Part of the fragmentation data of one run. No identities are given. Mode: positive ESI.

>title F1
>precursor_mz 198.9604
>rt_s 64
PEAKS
mz 174.9715 intensity 1.000
mz 122.9484 intensity 0.770
mz 158.9694 intensity 0.663
mz 156.9625 intensity 0.612
mz 150.9527 intensity 0.602
mz 138.9498 intensity 0.532
mz 140.9559 intensity 0.487
mz 176.9789 intensity 0.417
mz 116.9288 intensity 0.361
mz 120.9518 intensity 0.302

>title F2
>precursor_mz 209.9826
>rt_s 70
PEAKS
mz 133.9794 intensity 1.000
mz 106.9647 intensity 0.837
mz 97.9579 intensity 0.558
mz 115.9678 intensity 0.555
mz 124.9722 intensity 0.370
mz 122.9502 intensity 0.367
mz 88.9541 intensity 0.339
mz 142.9837 intensity 0.335
mz 176.9816 intensity 0.295
mz 158.9691 intensity 0.285

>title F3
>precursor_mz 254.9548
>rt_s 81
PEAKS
mz 200.9245 intensity 1.000
mz 216.9246 intensity 0.620
mz 234.9397 intensity 0.380
mz 217.9316 intensity 0.309
mz 183.9064 intensity 0.273
mz 236.9479 intensity 0.237
mz 116.9258 intensity 0.225
mz 183.9300 intensity 0.223
mz 167.9178 intensity 0.217
mz 221.9279 intensity 0.202

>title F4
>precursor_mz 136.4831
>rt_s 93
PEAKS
mz 116.9308 intensity 1.000
mz 134.9412 intensity 0.814
mz 133.9789 intensity 0.772
mz 88.9527 intensity 0.589
mz 124.9725 intensity 0.538
mz 110.9735 intensity 0.384
mz 97.9574 intensity 0.368
mz 106.9622 intensity 0.241
mz 126.9743 intensity 0.234
mz 134.9729 intensity 0.212

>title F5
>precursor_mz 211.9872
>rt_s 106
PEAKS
mz 124.9732 intensity 1.000
mz 133.9786 intensity 0.415
mz 106.9646 intensity 0.344
mz 142.9844 intensity 0.337
mz 115.9688 intensity 0.327
mz 97.9563 intensity 0.285
mz 176.9772 intensity 0.210
mz 125.9769 intensity 0.185
mz 88.9535 intensity 0.179
mz 122.9493 intensity 0.169

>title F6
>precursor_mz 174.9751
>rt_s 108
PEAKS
mz 174.9728 intensity 1.000
mz 138.9494 intensity 0.792
mz 156.9619 intensity 0.734
mz 140.9591 intensity 0.524
mz 116.9296 intensity 0.476
mz 134.9382 intensity 0.395
mz 122.9473 intensity 0.363
mz 120.9518 intensity 0.347
mz 142.9863 intensity 0.316
mz 158.9706 intensity 0.266

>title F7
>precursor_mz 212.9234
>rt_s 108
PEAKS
mz 133.9786 intensity 1.000
mz 115.9692 intensity 0.805
mz 124.9743 intensity 0.777
mz 88.9539 intensity 0.726
mz 116.9318 intensity 0.541
mz 134.9831 intensity 0.466
mz 152.9495 intensity 0.284
mz 169.9111 intensity 0.284
mz 97.9575 intensity 0.260
mz 142.9843 intensity 0.257

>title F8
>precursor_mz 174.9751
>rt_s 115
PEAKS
mz 156.9635 intensity 1.000
mz 174.9735 intensity 0.594
mz 140.9600 intensity 0.535
mz 138.9523 intensity 0.526
mz 134.9416 intensity 0.474
mz 97.9578 intensity 0.468
mz 116.9317 intensity 0.314
mz 158.9704 intensity 0.298
mz 124.9735 intensity 0.255
mz 115.0504 intensity 0.215

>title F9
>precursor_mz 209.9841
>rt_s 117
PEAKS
mz 133.9788 intensity 1.000
mz 106.9634 intensity 0.616
mz 163.9618 intensity 0.433
mz 122.9511 intensity 0.420
mz 134.9440 intensity 0.399
mz 97.9592 intensity 0.353
mz 124.9735 intensity 0.339
mz 158.9686 intensity 0.295
mz 115.9671 intensity 0.277
mz 152.9595 intensity 0.256

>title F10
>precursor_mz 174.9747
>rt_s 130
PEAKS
mz 156.9625 intensity 1.000
mz 138.9553 intensity 0.771
mz 174.9717 intensity 0.517
mz 134.9415 intensity 0.465
mz 140.9605 intensity 0.365
mz 158.9685 intensity 0.306
mz 122.9491 intensity 0.283
mz 157.9631 intensity 0.249
mz 124.9790 intensity 0.195
mz 115.9691 intensity 0.170

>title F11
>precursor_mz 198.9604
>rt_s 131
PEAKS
mz 140.9581 intensity 1.000
mz 156.9608 intensity 0.756
mz 138.9542 intensity 0.575
mz 158.9704 intensity 0.542
mz 174.9718 intensity 0.539
mz 122.9491 intensity 0.499
mz 152.9498 intensity 0.317
mz 116.9309 intensity 0.298
mz 176.9795 intensity 0.298
mz 139.9478 intensity 0.276

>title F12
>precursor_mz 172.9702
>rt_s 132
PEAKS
mz 156.9619 intensity 1.000
mz 138.9515 intensity 0.875
mz 134.9423 intensity 0.574
mz 106.9627 intensity 0.536
mz 97.9571 intensity 0.521
mz 142.9834 intensity 0.490
mz 158.9390 intensity 0.300
mz 133.9800 intensity 0.285
mz 136.9482 intensity 0.266
mz 116.9292 intensity 0.262

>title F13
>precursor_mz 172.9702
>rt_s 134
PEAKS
mz 138.9490 intensity 1.000
mz 133.9785 intensity 0.568
mz 156.9611 intensity 0.503
mz 116.9300 intensity 0.480
mz 88.9550 intensity 0.384
mz 134.9415 intensity 0.350
mz 106.9647 intensity 0.328
mz 115.9688 intensity 0.229
mz 144.9852 intensity 0.212
mz 111.9610 intensity 0.203

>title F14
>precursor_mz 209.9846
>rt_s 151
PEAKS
mz 124.9726 intensity 1.000
mz 106.9629 intensity 0.548
mz 115.9694 intensity 0.548
mz 133.9814 intensity 0.493
mz 97.9585 intensity 0.460
mz 140.9609 intensity 0.444
mz 88.9509 intensity 0.359
mz 142.9833 intensity 0.343
mz 127.9442 intensity 0.318
mz 136.9474 intensity 0.310

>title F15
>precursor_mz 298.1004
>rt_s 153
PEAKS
mz 136.0603 intensity 1.000
mz 230.9297 intensity 0.278
mz 212.9172 intensity 0.209
mz 187.0613 intensity 0.194
mz 221.9278 intensity 0.194
mz 133.1014 intensity 0.191
mz 158.9314 intensity 0.177
mz 119.0345 intensity 0.168
mz 291.9139 intensity 0.165
mz 186.9960 intensity 0.162

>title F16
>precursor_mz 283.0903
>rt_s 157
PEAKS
mz 136.0607 intensity 1.000
mz 137.0621 intensity 0.201
mz 240.9010 intensity 0.144
mz 222.9296 intensity 0.130
mz 240.9442 intensity 0.130
mz 216.8871 intensity 0.126
mz 210.1490 intensity 0.123
mz 259.9327 intensity 0.123
mz 215.8857 intensity 0.121
mz 269.9161 intensity 0.119

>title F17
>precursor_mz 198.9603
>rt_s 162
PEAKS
mz 158.9697 intensity 1.000
mz 122.9485 intensity 0.871
mz 138.9521 intensity 0.557
mz 134.9421 intensity 0.330
mz 166.9641 intensity 0.323
mz 156.9623 intensity 0.293
mz 174.9709 intensity 0.261
mz 140.9602 intensity 0.247
mz 176.9817 intensity 0.240
mz 120.9522 intensity 0.222

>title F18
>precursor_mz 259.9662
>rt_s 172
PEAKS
mz 236.9482 intensity 1.000
mz 218.9351 intensity 0.588
mz 200.9231 intensity 0.565
mz 106.9639 intensity 0.316
mz 115.9743 intensity 0.316
mz 201.9246 intensity 0.299
mz 216.9296 intensity 0.289
mz 198.9207 intensity 0.276
mz 135.9058 intensity 0.252
mz 234.9438 intensity 0.233

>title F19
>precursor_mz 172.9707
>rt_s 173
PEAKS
mz 156.9617 intensity 1.000
mz 138.9500 intensity 0.581
mz 88.9526 intensity 0.426
mz 124.9729 intensity 0.406
mz 120.9511 intensity 0.385
mz 132.0002 intensity 0.371
mz 150.0151 intensity 0.337
mz 98.9564 intensity 0.302
mz 140.9496 intensity 0.299
mz 116.9314 intensity 0.275

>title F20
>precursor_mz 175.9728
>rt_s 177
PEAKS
mz 156.9638 intensity 1.000
mz 122.9501 intensity 0.604
mz 134.9412 intensity 0.562
mz 138.9542 intensity 0.345
mz 116.9326 intensity 0.320
mz 120.9510 intensity 0.303
mz 150.9502 intensity 0.233
mz 152.9577 intensity 0.201
mz 153.0186 intensity 0.179
mz 175.9753 intensity 0.179

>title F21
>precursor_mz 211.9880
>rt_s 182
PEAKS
mz 133.9790 intensity 1.000
mz 142.9838 intensity 0.921
mz 115.9689 intensity 0.720
mz 124.9746 intensity 0.525
mz 106.9642 intensity 0.475
mz 134.9792 intensity 0.447
mz 176.9782 intensity 0.277
mz 145.9429 intensity 0.230
mz 158.9666 intensity 0.211
mz 137.0147 intensity 0.208

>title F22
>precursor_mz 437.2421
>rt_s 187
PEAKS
mz 437.2369 intensity 1.000
mz 372.0488 intensity 0.100
mz 102.0588 intensity 0.088
mz 300.9151 intensity 0.081
mz 375.8474 intensity 0.081
mz 120.0822 intensity 0.080
mz 295.1977 intensity 0.080
mz 300.8529 intensity 0.078
mz 270.8746 intensity 0.077
mz 292.9008 intensity 0.076

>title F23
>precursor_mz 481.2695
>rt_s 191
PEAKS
mz 382.9025 intensity 1.000
mz 336.1996 intensity 0.901
mz 159.0819 intensity 0.839
mz 321.8932 intensity 0.827
mz 379.8320 intensity 0.827
mz 290.9083 intensity 0.815
mz 376.8783 intensity 0.815
mz 118.9769 intensity 0.802
mz 291.9003 intensity 0.765
mz 246.8962 intensity 0.753

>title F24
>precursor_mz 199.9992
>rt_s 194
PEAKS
mz 140.9577 intensity 1.000
mz 158.9690 intensity 0.879
mz 138.9516 intensity 0.699
mz 176.9779 intensity 0.693
mz 122.9484 intensity 0.600
mz 156.9633 intensity 0.398
mz 174.9725 intensity 0.370
mz 120.9549 intensity 0.319
mz 101.9483 intensity 0.295
mz 177.9768 intensity 0.286

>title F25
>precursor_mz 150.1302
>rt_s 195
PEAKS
mz 135.1035 intensity 1.000
mz 134.0965 intensity 0.656
mz 120.0815 intensity 0.174
mz 134.9437 intensity 0.162
mz 136.1117 intensity 0.156
mz 117.0609 intensity 0.119
mz 107.9666 intensity 0.108
mz 97.9964 intensity 0.106
mz 150.1294 intensity 0.104
mz 121.0810 intensity 0.093

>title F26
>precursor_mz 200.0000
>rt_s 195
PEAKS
mz 122.9485 intensity 1.000
mz 140.9582 intensity 0.736
mz 156.9656 intensity 0.683
mz 138.9514 intensity 0.645
mz 158.9689 intensity 0.572
mz 134.9420 intensity 0.522
mz 101.9497 intensity 0.456
mz 176.9758 intensity 0.336
mz 174.9713 intensity 0.308
mz 150.9551 intensity 0.283

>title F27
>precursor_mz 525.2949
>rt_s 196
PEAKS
mz 525.2872 intensity 1.000
mz 358.1953 intensity 0.224
mz 325.8798 intensity 0.179
mz 388.7743 intensity 0.179
mz 388.3545 intensity 0.171
mz 317.8852 intensity 0.169
mz 417.8347 intensity 0.161
mz 321.9004 intensity 0.156
mz 410.8707 intensity 0.154
mz 412.8903 intensity 0.149

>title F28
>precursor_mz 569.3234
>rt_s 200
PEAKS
mz 425.5139 intensity 1.000
mz 387.8645 intensity 0.940
mz 428.8293 intensity 0.879
mz 135.0025 intensity 0.818
mz 396.8447 intensity 0.818
mz 402.9779 intensity 0.803
mz 451.2722 intensity 0.788
mz 467.9330 intensity 0.788
mz 507.2578 intensity 0.788
mz 405.3665 intensity 0.773

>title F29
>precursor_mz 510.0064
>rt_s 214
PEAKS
mz 284.1932 intensity 1.000
mz 397.2767 intensity 0.337
mz 171.1120 intensity 0.292
mz 116.0710 intensity 0.280
mz 369.2880 intensity 0.273
mz 357.8749 intensity 0.216
mz 338.3632 intensity 0.207
mz 399.8076 intensity 0.207
mz 397.2370 intensity 0.204
mz 427.8199 intensity 0.204

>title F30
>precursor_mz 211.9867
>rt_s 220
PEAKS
mz 133.9776 intensity 1.000
mz 124.9720 intensity 0.679
mz 142.9826 intensity 0.361
mz 152.9520 intensity 0.329
mz 194.9056 intensity 0.305
mz 163.9621 intensity 0.286
mz 97.9577 intensity 0.283
mz 140.9548 intensity 0.264
mz 186.9633 intensity 0.199
mz 153.9652 intensity 0.197

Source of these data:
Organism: Acropora yongei
Mass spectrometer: maXis
Method: C18 UPLC, positive ESI, maXis Q-TOF
Extract: 70% methanol
Material: coral tissue extract
Study: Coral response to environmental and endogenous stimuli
